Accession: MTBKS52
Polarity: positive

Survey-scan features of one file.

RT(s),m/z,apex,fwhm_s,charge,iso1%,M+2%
945,661.643,2.3e1,7,-,-,-
945,589.548,2.2e1,5,-,-,-
945,514.522,2.1e1,4,-,-,-
945,617.593,1.9e1,6,-,-,-
945,690.695,1.9e1,4,-,-,-
945,513.519,1.6e1,5,-,-,-
945,587.550,1.3e1,3,-,-,-
945,137.967,1.3e1,7,-,-,-
945,236.172,7.1e0,3,-,-,-
946,146.984,3.7e1,8,-,-,-
946,730.690,2.1e1,5,-,-,-
946,674.665,2.0e1,5,-,-,-
946,555.559,2.0e1,5,-,-,-
946,101.964,9.1e0,4,-,-,-
946,520.494,2.7e1,11,-,-,-
946,535.501,2.0e1,7,-,-,-
946,597.629,1.8e1,6,-,-,-
947,574.536,3.9e1,11,-,-,-
947,496.493,3.0e1,7,-,-,-
947,570.600,2.6e1,7,-,-,-
947,453.784,1.8e1,6,-,-,-
947,734.728,8.1e0,7,-,-,-
947,186.986,3.4e1,8,-,-,-
947,658.633,3.1e1,5,-,-,-
947,397.217,3.0e1,5,-,-,-
947,644.613,2.8e1,5,-,-,-
947,619.598,2.2e1,4,-,-,-
947,597.614,2.0e1,7,-,-,-
947,115.969,2.0e1,8,-,-,-
947,518.473,1.7e1,3,-,-,-
947,716.690,1.7e1,5,-,-,-
947,573.516,1.1e1,4,-,-,-
947,113.518,9.0e0,13,-,-,-
948,186.981,3.4e1,5,-,-,-
948,676.664,3.1e1,9,-,-,-
948,567.577,3.0e1,5,-,-,-
948,593.583,2.9e1,12,-,-,-
948,542.578,2.0e1,3,-,-,-
948,136.020,1.7e1,4,-,-,-
948,571.629,1.1e1,4,-,-,-
